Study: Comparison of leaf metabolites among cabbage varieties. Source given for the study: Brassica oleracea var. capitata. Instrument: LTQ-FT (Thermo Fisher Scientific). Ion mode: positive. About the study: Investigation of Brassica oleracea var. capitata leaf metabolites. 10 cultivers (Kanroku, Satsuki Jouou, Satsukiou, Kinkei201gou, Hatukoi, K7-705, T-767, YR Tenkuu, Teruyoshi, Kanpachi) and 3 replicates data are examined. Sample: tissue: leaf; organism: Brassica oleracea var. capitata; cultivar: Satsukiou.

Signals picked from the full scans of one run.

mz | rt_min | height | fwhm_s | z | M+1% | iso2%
378.017 | 55.04 | 1.6e4 | 10 | - | - | -
641.271 | 55.06 | 5.0e4 | 20 | - | - | -
379.034 | 55.06 | 3.6e4 | 13 | - | - | -
610.306 | 55.06 | 3.1e4 | 23 | - | - | -
382.038 | 55.06 | 1.1e4 | 10 | - | - | -
1102.774 | 55.06 | 9.8e3 | 26 | - | - | -
309.003 | 55.09 | 4.0e4 | 13 | - | - | -
378.019 | 55.09 | 3.2e4 | 6 | - | - | -
609.229 | 55.09 | 2.6e4 | 18 | - | - | -
540.964 | 55.09 | 1.6e4 | 11 | - | - | -
811.459 | 55.09 | 1.5e4 | 15 | - | - | -
812.422 | 55.11 | 4.0e4 | 27 | - | - | -
1101.618 | 55.11 | 2.9e4 | 11 | - | - | -
626.279 | 55.11 | 2.7e4 | 26 | - | - | -
540.934 | 55.11 | 2.5e4 | 12 | 3 | 59 | -
1116.057 | 55.11 | 1.9e4 | 18 | - | - | -
641.289 | 55.11 | 1.3e4 | 11 | - | - | -
811.877 | 55.14 | 2.4e4 | 17 | - | - | -
1495.737 | 55.14 | 2.2e4 | 19 | - | - | -
1114.985 | 55.14 | 1.1e4 | 18 | - | - | -
834.409 | 55.16 | 3.1e4 | 26 | - | - | -
1080.221 | 55.16 | 2.7e4 | 14 | 3 | 182 | -
310.994 | 55.16 | 1.7e4 | 8 | - | - | -
818.370 | 55.16 | 1.6e4 | 12 | 2 | 107 | -
810.455 | 55.19 | 3.8e4 | 31 | 2 | 77 | -
640.287 | 55.19 | 2.2e4 | 15 | - | - | -
625.257 | 55.19 | 8.8e3 | 24 | - | - | -
1114.554 | 55.22 | 5.0e4 | 27 | 2 | 148 | -
312.998 | 55.22 | 4.7e4 | 8 | - | - | -
819.417 | 55.22 | 3.1e4 | 26 | - | - | -
1101.631 | 55.22 | 2.9e4 | 73 | - | - | -
609.314 | 55.22 | 2.3e4 | 32 | - | - | -
818.397 | 55.22 | 2.2e4 | 20 | - | - | -
1217.466 | 55.22 | 1.0e4 | 5 | - | - | -
1361.212 | 55.22 | 8.9e3 | 16 | - | - | -
1115.525 | 55.22 | 8.1e3 | 15 | - | - | -
818.436 | 55.22 | 6.9e3 | 31 | - | - | -
1114.520 | 55.29 | 8.9e3 | 18 | - | - | -
818.377 | 55.29 | 8.3e3 | 13 | - | - | -
376.034 | 55.32 | 1.8e4 | 13 | - | - | -
313.992 | 55.32 | 1.3e4 | 9 | - | - | -
818.940 | 55.34 | 5.6e3 | 10 | - | - | -
1124.723 | 55.39 | 1.1e4 | 15 | - | - | -
818.876 | 55.42 | 1.0e4 | 13 | - | - | -
378.042 | 55.42 | 1.0e4 | 13 | - | - | -
843.457 | 55.42 | 9.8e3 | 25 | - | - | -
811.481 | 55.44 | 7.1e3 | 15 | - | - | -
812.404 | 55.51 | 9.8e3 | 25 | - | - | -
223.548 | 55.56 | 6.3e3 | 10 | - | - | -
307.989 | 55.59 | 2.1e4 | 16 | - | - | -
1217.520 | 55.59 | 9.8e3 | 30 | - | - | -
1123.054 | 55.59 | 9.7e3 | 44 | - | - | -
1369.258 | 55.59 | 8.5e3 | 24 | - | - | -
580.275 | 55.59 | 7.6e3 | 12 | - | - | -
642.276 | 55.59 | 7.5e3 | 16 | - | - | -
1361.715 | 55.59 | 7.3e3 | 22 | - | - | -
1118.689 | 55.59 | 6.8e3 | 12 | - | - | -
382.030 | 55.59 | 6.3e3 | 22 | - | - | -
810.804 | 55.59 | 6.3e3 | 18 | - | - | -
1114.521 | 55.59 | 6.2e3 | 13 | - | - | -
810.340 | 55.61 | 5.0e4 | 38 | 2 | 79 | -
1123.648 | 55.61 | 2.7e4 | 12 | 1 | 53 | -
1362.768 | 55.61 | 2.1e4 | 40 | - | - | -
309.986 | 55.61 | 1.8e4 | 21 | - | - | -
826.409 | 55.61 | 6.7e3 | 16 | - | - | -
540.932 | 55.61 | 6.3e3 | 13 | - | - | -
1103.640 | 55.61 | 5.7e3 | 12 | - | - | -
811.480 | 55.61 | 5.5e3 | 16 | - | - | -
610.274 | 55.66 | 3.5e4 | 12 | - | - | -
1081.225 | 55.71 | 2.3e4 | 9 | - | - | -
307.989 | 55.71 | 2.2e4 | 40 | - | - | -
313.992 | 55.71 | 1.8e4 | 38 | - | - | -
497.747 | 55.71 | 1.2e4 | 6 | - | - | -
545.944 | 55.71 | 1.2e4 | 23 | - | - | -
818.377 | 55.71 | 9.7e3 | 12 | - | - | -
811.843 | 55.71 | 6.6e3 | 32 | - | - | -
551.329 | 55.71 | 6.2e3 | 12 | - | - | -
1220.570 | 55.71 | 6.2e3 | 15 | - | - | -
265.949 | 55.74 | 1.1e4 | 34 | - | - | -
553.262 | 55.74 | 9.2e3 | 15 | - | - | -
540.925 | 55.74 | 7.7e3 | 10 | - | - | -
1125.733 | 55.74 | 5.7e3 | 10 | - | - | -
609.229 | 55.76 | 2.0e4 | 44 | - | - | -
626.345 | 55.84 | 1.4e4 | 42 | - | - | -
1125.542 | 55.84 | 9.1e3 | 29 | - | - | -
541.617 | 55.84 | 8.3e3 | 12 | - | - | -
324.228 | 55.84 | 8.3e3 | 9 | - | - | -
533.265 | 55.84 | 7.4e3 | 10 | - | - | -
625.243 | 55.84 | 6.0e3 | 15 | - | - | -
551.854 | 55.86 | 2.7e4 | 13 | - | - | -
269.948 | 55.86 | 1.9e4 | 33 | - | - | -
829.390 | 55.86 | 1.2e4 | 15 | - | - | -
555.308 | 55.86 | 9.7e3 | 18 | - | - | -
819.398 | 55.86 | 8.6e3 | 15 | - | - | -
812.919 | 55.88 | 1.1e4 | 28 | - | - | -
267.945 | 55.88 | 7.0e3 | 32 | - | - | -
309.986 | 55.91 | 1.3e4 | 13 | - | - | -
1114.484 | 55.91 | 6.6e3 | 29 | - | - | -
380.032 | 55.93 | 4.1e4 | 28 | - | - | -
541.282 | 55.93 | 2.9e4 | 34 | - | - | -
306.980 | 55.93 | 1.1e4 | 40 | - | - | -
642.275 | 55.93 | 9.8e3 | 20 | - | - | -
818.877 | 55.93 | 7.8e3 | 19 | - | - | -
266.957 | 55.98 | 1.0e4 | 26 | - | - | -
609.206 | 55.98 | 6.5e3 | 17 | - | - | -
810.325 | 56.00 | 8.4e3 | 20 | - | - | -
312.998 | 56.03 | 3.6e4 | 7 | - | - | -
269.948 | 56.03 | 2.1e4 | 10 | - | - | -
1217.473 | 56.03 | 7.2e3 | 43 | - | - | -
843.456 | 56.03 | 6.3e3 | 10 | - | - | -
819.369 | 56.03 | 5.8e3 | 16 | - | - | -
235.176 | 56.05 | 4.1e4 | 22 | 1 | 24 | -
818.396 | 56.05 | 2.6e4 | 6 | - | - | -
308.997 | 56.05 | 1.6e4 | 26 | - | - | -
310.994 | 56.05 | 1.3e4 | 16 | - | - | -
378.027 | 56.05 | 8.7e3 | 61 | - | - | -
611.277 | 56.05 | 7.1e3 | 14 | - | - | -
1279.556 | 56.05 | 6.8e3 | 13 | - | - | -
310.007 | 56.05 | 6.0e3 | 15 | - | - | -
546.279 | 56.08 | 1.1e4 | 25 | - | - | -
1336.877 | 56.08 | 1.0e4 | 35 | - | - | -
829.893 | 56.08 | 9.5e3 | 7 | - | - | -
553.596 | 56.08 | 7.0e3 | 13 | - | - | -
309.986 | 56.12 | 1.2e4 | 10 | - | - | -
235.185 | 56.12 | 7.2e3 | 37 | - | - | -
1102.562 | 56.17 | 7.0e3 | 7 | - | - | -
1114.484 | 56.17 | 6.3e3 | 12 | - | - | -
269.948 | 56.20 | 1.9e4 | 10 | - | - | -
497.746 | 56.20 | 1.4e4 | 13 | - | - | -
611.266 | 56.20 | 9.3e3 | 15 | - | - | -
553.262 | 56.20 | 8.9e3 | 18 | - | - | -
826.412 | 56.20 | 8.3e3 | 15 | - | - | -
1361.159 | 56.20 | 6.6e3 | 13 | - | - | -
812.379 | 56.20 | 6.3e3 | 61 | - | - | -
609.326 | 56.20 | 6.1e3 | 12 | - | - | -
309.986 | 56.30 | 1.5e4 | 12 | - | - | -
1080.223 | 56.30 | 1.2e4 | 18 | 1 | 100 | -
810.302 | 56.30 | 8.3e3 | 21 | - | - | -
1363.273 | 56.32 | 6.7e3 | 9 | - | - | -
1124.654 | 56.37 | 2.2e4 | 14 | - | - | -
811.340 | 56.37 | 1.8e4 | 20 | - | - | -
1361.717 | 56.37 | 1.1e4 | 9 | - | - | -
540.940 | 56.37 | 8.5e3 | 21 | - | - | -
540.623 | 56.37 | 7.5e3 | 41 | - | - | -
810.802 | 56.37 | 6.9e3 | 9 | - | - | -
810.494 | 56.37 | 5.8e3 | 34 | - | - | -
309.981 | 56.37 | 5.7e3 | 15 | - | - | -
380.032 | 56.40 | 3.4e4 | 15 | - | - | -
1336.878 | 56.40 | 8.3e3 | 20 | - | - | -
312.998 | 56.42 | 4.0e4 | 15 | - | - | -
1362.772 | 56.42 | 1.8e4 | 15 | - | - | -
843.457 | 56.42 | 9.1e3 | 26 | - | - | -
267.949 | 56.45 | 8.1e3 | 10 | - | - | -
1115.025 | 56.50 | 7.6e3 | 21 | - | - | -
808.408 | 56.50 | 6.2e3 | 16 | - | - | -
1102.782 | 56.50 | 6.0e3 | 14 | - | - | -
829.893 | 56.52 | 7.7e3 | 8 | - | - | -
812.422 | 56.55 | 2.8e4 | 38 | - | - | -
307.989 | 56.55 | 2.1e4 | 8 | - | - | -
608.275 | 56.55 | 1.8e4 | 91 | - | - | -
811.459 | 56.55 | 1.7e4 | 20 | - | - | -
309.986 | 56.55 | 1.5e4 | 11 | - | - | -
269.948 | 56.55 | 1.5e4 | 22 | - | - | -
1102.558 | 56.55 | 6.4e3 | 9 | - | - | -
310.002 | 56.57 | 4.7e4 | 8 | - | - | -
610.273 | 56.60 | 2.1e4 | 9 | - | - | -
609.229 | 56.70 | 1.7e4 | 15 | - | - | -
313.991 | 56.73 | 1.9e4 | 11 | - | - | -
810.324 | 56.73 | 1.4e4 | 12 | - | - | -
1218.519 | 56.73 | 5.7e3 | 8 | - | - | -
541.616 | 56.78 | 1.0e4 | 12 | - | - | -
818.397 | 56.83 | 1.5e4 | 15 | - | - | -
551.329 | 56.83 | 5.6e3 | 15 | - | - | -
311.992 | 56.88 | 3.0e4 | 18 | - | - | -
